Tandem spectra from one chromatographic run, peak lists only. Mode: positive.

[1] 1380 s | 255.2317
mz[237.184]=999
mz[130.116]=327
mz[219.195]=258
mz[171.040]=85
mz[199.001]=70
mz[184.966]=60
mz[157.025]=55
mz[156.110]=48

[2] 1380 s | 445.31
mz[427.046]=999
mz[428.052]=357
mz[317.227]=104
mz[401.355]=98
mz[385.055]=80
mz[417.152]=78
mz[389.183]=72
mz[381.130]=55
mz[413.172]=48
mz[382.172]=47
mz[272.279]=43

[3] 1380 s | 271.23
mz[253.127]=999
mz[235.092]=396
mz[229.013]=77
mz[217.148]=74
mz[225.026]=69
mz[211.192]=56
mz[243.092]=48
mz[183.030]=42

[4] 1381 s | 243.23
mz[225.073]=999
mz[211.044]=218
mz[201.024]=84
mz[207.242]=66
mz[183.073]=59
mz[226.200]=58
mz[215.227]=57
mz[197.153]=54
mz[199.024]=43
mz[186.935]=40

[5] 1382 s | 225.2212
mz[207.117]=999
mz[95.101]=209
mz[109.007]=183
mz[151.113]=155
mz[189.044]=143
mz[97.033]=135
mz[123.085]=130
mz[110.994]=121
mz[125.012]=106
mz[137.064]=102
mz[82.949]=91
mz[165.081]=82
mz[80.956]=81
mz[197.109]=66
mz[183.130]=61
mz[208.253]=59
mz[143.132]=42

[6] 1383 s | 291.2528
mz[150.990]=999
mz[273.099]=318
mz[132.942]=195
mz[249.111]=155
mz[88.889]=127
mz[229.167]=82
mz[274.139]=77
mz[263.133]=73
mz[245.044]=61

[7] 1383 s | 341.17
mz[285.049]=999
mz[229.002]=116
mz[323.161]=103

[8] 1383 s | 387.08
mz[369.101]=999
mz[259.152]=505
mz[368.218]=192
mz[313.043]=91
mz[329.211]=88
mz[341.193]=82
mz[327.230]=79
mz[331.289]=66
mz[343.155]=63
mz[345.265]=60
mz[323.037]=54
mz[260.083]=52
mz[370.172]=52
mz[325.015]=51
mz[287.131]=50
mz[351.011]=49
mz[297.992]=45
mz[359.232]=45
mz[146.970]=44
mz[361.203]=43
mz[265.013]=43

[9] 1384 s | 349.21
mz[331.108]=999
mz[313.096]=271
mz[221.054]=195
mz[295.085]=83
mz[289.145]=75
mz[303.243]=65
mz[277.229]=58
mz[304.181]=48
mz[305.314]=47

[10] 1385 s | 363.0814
mz[345.019]=999
mz[344.291]=182
mz[217.145]=160
mz[235.154]=88
mz[218.086]=71
mz[163.112]=52
mz[327.233]=49
mz[303.118]=43

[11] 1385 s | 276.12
mz[258.044]=999
mz[248.076]=234
mz[230.117]=162
mz[240.144]=132
mz[220.070]=128
mz[232.118]=123
mz[216.192]=118
mz[179.061]=116
mz[234.126]=94
mz[217.165]=72
mz[202.219]=70
mz[261.049]=68
mz[175.048]=58
mz[168.065]=55
mz[229.286]=52
mz[245.151]=50
mz[186.240]=43
mz[256.970]=43
mz[206.254]=42
mz[190.172]=41

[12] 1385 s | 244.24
mz[226.049]=999
mz[183.964]=177
mz[227.037]=150
mz[216.094]=141
mz[212.194]=135
mz[202.169]=120
mz[207.903]=70
mz[229.166]=69
mz[200.016]=54
mz[184.994]=43
mz[173.161]=41
mz[217.118]=40

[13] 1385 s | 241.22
mz[223.071]=999
mz[109.001]=483
mz[123.060]=414
mz[135.057]=383
mz[205.136]=369
mz[149.054]=367
mz[199.096]=246
mz[80.951]=212
mz[213.117]=183
mz[94.948]=175
mz[121.002]=126
mz[195.122]=118
mz[163.153]=116
mz[106.949]=103
mz[224.091]=102
mz[126.983]=93
mz[141.176]=75
mz[185.163]=68
mz[181.086]=60
mz[142.952]=58
mz[198.173]=58
mz[196.184]=53
mz[82.927]=52
mz[197.050]=48
mz[159.031]=44

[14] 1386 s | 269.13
mz[148.970]=999
mz[251.010]=608
mz[187.105]=399
mz[176.973]=328
mz[162.998]=297
mz[215.150]=297
mz[132.939]=177
mz[233.153]=165
mz[90.929]=164
mz[131.033]=148
mz[104.906]=146
mz[134.939]=117
mz[191.037]=116
mz[159.150]=108
mz[118.924]=105
mz[145.139]=90
mz[223.187]=83
mz[205.084]=77
mz[189.146]=77
mz[252.053]=70
mz[147.122]=60
mz[108.944]=60
mz[120.985]=54
mz[173.125]=53
mz[95.072]=50
mz[151.021]=44
mz[227.236]=42
mz[241.051]=42

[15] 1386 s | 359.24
mz[341.077]=999
mz[342.124]=236
mz[323.187]=144
mz[260.967]=113
mz[305.022]=102
mz[315.067]=100
mz[300.184]=98
mz[326.929]=92
mz[299.001]=73
mz[231.195]=70
mz[313.192]=70
mz[297.001]=68
mz[271.274]=61
mz[295.079]=61
mz[303.164]=60
mz[251.192]=60
mz[234.075]=54
mz[279.283]=49
mz[295.988]=46
mz[301.176]=42
mz[340.168]=41
mz[249.131]=40

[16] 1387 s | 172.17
mz[130.058]=999
mz[116.035]=358
mz[153.959]=92
mz[130.957]=41

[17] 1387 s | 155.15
mz[72.881]=999
mz[113.838]=236
mz[136.986]=162
mz[112.921]=69
mz[126.988]=56
mz[109.029]=54

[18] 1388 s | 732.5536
mz[714.021]=999
mz[496.378]=861
mz[681.931]=591
mz[679.562]=383
mz[381.229]=328
mz[652.047]=310
mz[476.317]=284
mz[688.200]=277
mz[690.602]=269
mz[386.163]=262
mz[714.907]=258
mz[707.829]=219
mz[481.099]=213
mz[689.249]=212
mz[342.174]=181
mz[693.280]=168
mz[499.118]=146
mz[670.198]=135
mz[586.363]=121
mz[336.115]=116
mz[606.254]=115
mz[600.238]=111
mz[646.498]=109
mz[574.288]=107
mz[399.198]=100
mz[633.454]=99
mz[421.116]=71
mz[595.369]=69

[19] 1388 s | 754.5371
mz[695.400]=999
mz[736.384]=195
mz[571.445]=181
mz[727.149]=41

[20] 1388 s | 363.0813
mz[346.028]=999
mz[345.178]=477
mz[218.169]=218
mz[347.227]=122
mz[328.148]=93
mz[319.143]=92
mz[303.264]=68
mz[329.194]=67
mz[336.325]=63
mz[248.142]=61
mz[320.110]=58
mz[179.132]=49
mz[335.018]=46
mz[304.203]=44
mz[296.280]=43
mz[331.209]=42
mz[332.196]=41

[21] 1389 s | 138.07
mz[95.940]=999
mz[119.989]=575
mz[96.965]=532
mz[121.057]=210
mz[111.043]=124
mz[95.040]=121
mz[109.993]=116
mz[122.902]=109
mz[109.004]=72
mz[68.995]=72
mz[107.955]=62

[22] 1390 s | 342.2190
mz[324.193]=999
mz[288.215]=297
mz[175.074]=128
mz[286.125]=48

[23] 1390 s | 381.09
mz[363.020]=999
mz[335.149]=189
mz[309.035]=145
mz[345.041]=139
mz[353.133]=105
mz[253.124]=75
mz[317.172]=70
mz[336.315]=63
mz[313.246]=58
mz[325.077]=56
mz[279.016]=52
mz[321.026]=51
mz[199.233]=44
mz[281.163]=43
mz[217.167]=42
mz[362.189]=41

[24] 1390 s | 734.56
mz[716.224]=999
mz[294.971]=868
mz[330.828]=716
mz[673.281]=579
mz[690.540]=556
mz[652.808]=478
mz[677.050]=354
mz[581.429]=350
mz[621.421]=339
mz[307.086]=334
mz[383.158]=331
mz[691.142]=329
mz[509.038]=279
mz[503.311]=262
mz[716.904]=250
mz[654.340]=243
mz[699.504]=233
mz[632.541]=223
mz[384.238]=217
mz[432.446]=216
mz[607.584]=203
mz[704.529]=201
mz[544.413]=200
mz[688.246]=194
mz[633.782]=182
mz[574.287]=175
mz[263.252]=171
mz[572.954]=162

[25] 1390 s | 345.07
mz[326.113]=999
mz[327.115]=438
mz[288.271]=325
mz[217.145]=175
mz[175.050]=158
mz[289.231]=100
mz[213.048]=40

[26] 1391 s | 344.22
mz[326.174]=999
mz[288.267]=239
mz[325.216]=166
mz[175.068]=134
mz[213.035]=45

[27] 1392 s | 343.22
mz[325.185]=999
mz[324.166]=811
mz[289.226]=310
mz[288.179]=268
mz[175.093]=185
mz[176.087]=82
mz[211.014]=61

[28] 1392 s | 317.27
mz[299.075]=999
mz[271.159]=107
mz[281.083]=97
mz[253.128]=91
mz[235.166]=68
mz[300.136]=53
mz[223.139]=41

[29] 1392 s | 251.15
mz[205.090]=999
mz[191.055]=962
mz[233.134]=784
mz[200.111]=355
mz[215.053]=348
mz[179.106]=212
mz[223.075]=211
mz[162.968]=172
mz[177.077]=113
mz[204.029]=107
mz[195.085]=91
mz[199.175]=79
mz[219.212]=71
mz[148.909]=65
mz[187.099]=63
mz[209.082]=61
mz[207.092]=55
mz[109.042]=55
mz[137.117]=49
mz[234.008]=45
mz[192.100]=43

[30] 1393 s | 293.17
mz[275.099]=999
mz[148.938]=721
mz[219.079]=235
mz[166.931]=217
mz[220.267]=177
mz[247.106]=148
mz[265.285]=129
mz[257.140]=125
mz[261.219]=104
mz[249.048]=77
mz[276.177]=74
mz[127.005]=68
mz[233.082]=68
mz[263.218]=67
mz[237.172]=65
mz[231.008]=64
mz[235.216]=51
mz[147.148]=50
mz[248.065]=45
mz[250.049]=44

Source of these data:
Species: Ircinia campana
Instrument: 7T LTQ FT Ultra, Thermo Fisher Scientific
Method: reverse phase LC, positive ESI, FT-ICR
Treatment: exhalent seawater
Setting: near-shore hard bottom reef
Material: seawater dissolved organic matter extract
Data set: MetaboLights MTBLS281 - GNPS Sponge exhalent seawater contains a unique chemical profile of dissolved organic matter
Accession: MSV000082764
